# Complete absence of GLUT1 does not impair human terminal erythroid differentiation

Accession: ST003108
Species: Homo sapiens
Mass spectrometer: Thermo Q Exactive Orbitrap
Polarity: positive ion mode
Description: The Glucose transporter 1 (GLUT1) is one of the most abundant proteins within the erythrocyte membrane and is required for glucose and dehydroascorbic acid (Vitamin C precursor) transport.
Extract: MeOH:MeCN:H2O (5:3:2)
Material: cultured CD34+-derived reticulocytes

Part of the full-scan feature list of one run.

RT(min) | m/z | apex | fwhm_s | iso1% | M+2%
0.06 | 221.1536 | 9.4e3 | 4 | - | -
0.07 | 160.9723 | 1.0e4 | 27 | - | -
0.07 | 213.1483 | 9.6e3 | 11 | - | -
0.07 | 760.2198 | 7.7e3 | 3 | - | -
0.07 | 97.0289 | 7.9e3 | 4 | - | -
0.09 | 429.0883 | 8.7e3 | 8 | - | -
0.10 | 173.1171 | 7.9e3 | 5 | - | -
0.11 | 101.0121 | 1.0e4 | 5 | - | -
0.11 | 213.1594 | 7.9e3 | 3 | - | -
0.13 | 115.9644 | 1.5e5 | 16 | - | -
0.13 | 596.1358 | 9.2e3 | 4 | - | -
0.13 | 74.0690 | 9.0e3 | 5 | - | -
0.13 | 162.0760 | 8.3e3 | 4 | - | -
0.13 | 86.0845 | 7.3e3 | 5 | - | -
0.14 | 97.0100 | 1.5e4 | 4 | - | -
0.14 | 131.9699 | 9.2e3 | 4 | - | -
0.14 | 123.0407 | 7.9e3 | 4 | - | -
0.14 | 66.4916 | 7.4e3 | 6 | - | -
0.15 | 155.0703 | 9.6e3 | 19 | - | -
0.15 | 556.1721 | 8.2e3 | 7 | - | -
0.15 | 155.0814 | 8.1e3 | 4 | - | -
0.15 | 112.0397 | 7.5e3 | 3 | - | -
0.16 | 112.0636 | 8.0e3 | 5 | - | -
0.17 | 704.2108 | 9.1e3 | 11 | - | -
0.17 | 128.1184 | 8.9e3 | 4 | - | -
0.18 | 304.8917 | 9.6e3 | 6 | - | -
0.18 | 221.1535 | 8.2e3 | 4 | - | -
0.18 | 130.0169 | 8.2e3 | 8 | - | -
0.19 | 149.9527 | 1.1e4 | 19 | - | -
0.19 | 213.1595 | 8.2e3 | 13 | - | -
0.20 | 90.0089 | 1.8e4 | 4 | - | -
0.20 | 596.1364 | 8.9e3 | 4 | - | -
0.20 | 152.0705 | 8.2e3 | 19 | - | -
0.20 | 230.8897 | 9.8e3 | 12 | - | -
0.21 | 152.9623 | 7.9e3 | 6 | - | -
0.22 | 111.0098 | 9.0e3 | 6 | - | -
0.23 | 167.9984 | 8.9e3 | 9 | - | -
0.23 | 165.0910 | 8.6e3 | 11 | - | -
0.23 | 429.0883 | 8.0e3 | 7 | - | -
0.24 | 307.2115 | 8.2e3 | 9 | - | -
0.25 | 70.0741 | 7.3e3 | 10 | - | -
0.26 | 217.9592 | 9.8e3 | 18 | - | -
0.26 | 187.1341 | 8.5e3 | 7 | - | -
0.26 | 85.0893 | 7.5e3 | 5 | - | -
0.26 | 97.0100 | 1.4e4 | 6 | - | -
0.26 | 137.0596 | 9.0e3 | 16 | - | -
0.26 | 130.0169 | 8.7e3 | 4 | - | -
0.26 | 119.0857 | 8.3e3 | 8 | - | -
0.28 | 112.0397 | 7.9e3 | 6 | - | -
0.29 | 304.8916 | 9.7e3 | 9 | - | -
0.29 | 183.1379 | 8.7e3 | 13 | - | -
0.29 | 142.0863 | 8.3e3 | 19 | - | -
0.29 | 221.1536 | 7.8e3 | 7 | - | -
0.29 | 198.0006 | 7.8e3 | 6 | - | -
0.29 | 213.1483 | 7.4e3 | 6 | - | -
0.30 | 684.2020 | 9.8e3 | 8 | - | -
0.31 | 128.1183 | 9.9e3 | 16 | - | -
0.32 | 313.2731 | 1.3e4 | 11 | - | -
0.32 | 68.0504 | 8.9e3 | 6 | - | -
0.33 | 197.1535 | 9.5e3 | 17 | - | -
0.33 | 135.0806 | 8.8e3 | 7 | - | -
0.33 | 90.0090 | 2.2e4 | 10 | - | -
0.34 | 66.4916 | 8.6e3 | 5 | - | -
0.34 | 112.0636 | 8.5e3 | 6 | - | -
0.34 | 154.0972 | 8.4e3 | 10 | - | -
0.35 | 91.0576 | 9.3e3 | 16 | - | -
0.35 | 79.0550 | 8.7e3 | 12 | - | -
0.35 | 181.1223 | 6.6e3 | 3 | - | -
0.37 | 97.0100 | 1.4e4 | 6 | - | -
0.38 | 115.9644 | 1.3e5 | 2 | - | -
0.38 | 112.0066 | 9.6e3 | 11 | - | -
0.39 | 83.0395 | 1.2e4 | 23 | - | -
0.39 | 186.1851 | 7.5e3 | 8 | - | -
0.40 | 182.1175 | 1.0e4 | 21 | - | -
0.42 | 704.2110 | 9.2e3 | 10 | - | -
0.42 | 760.2199 | 8.5e3 | 7 | - | -
0.43 | 142.0975 | 8.8e3 | 12 | - | -
0.44 | 684.2021 | 1.1e4 | 7 | - | -
0.44 | 201.0082 | 1.1e4 | 7 | - | -
0.44 | 194.9401 | 8.4e3 | 4 | - | -
0.44 | 324.2165 | 8.0e3 | 8 | - | -
0.44 | 253.2159 | 7.2e3 | 4 | - | -
0.45 | 184.0579 | 1.2e4 | 18 | - | -
0.45 | 81.0455 | 9.1e3 | 7 | - | -
0.45 | 167.9984 | 9.0e3 | 9 | - | -
0.45 | 172.1694 | 8.4e3 | 7 | - | -
0.45 | 556.1724 | 7.1e3 | 4 | - | -
0.46 | 97.0101 | 1.3e4 | 7 | - | -
0.46 | 82.9456 | 8.6e3 | 12 | - | -
0.46 | 307.2115 | 8.3e3 | 4 | - | -
0.46 | 124.0507 | 6.8e3 | 3 | - | -
0.46 | 152.0706 | 9.8e3 | 4 | - | -
0.46 | 429.0883 | 8.0e3 | 5 | - | -
0.47 | 186.1852 | 9.5e3 | 3 | - | -
0.47 | 131.9671 | 8.5e3 | 7 | - | -
0.47 | 152.0473 | 8.3e3 | 21 | - | -
0.48 | 198.0007 | 9.8e3 | 10 | - | -
0.48 | 269.2472 | 8.7e3 | 8 | - | -
0.49 | 743.1936 | 9.4e3 | 9 | - | -
0.49 | 140.9855 | 9.0e3 | 10 | - | -
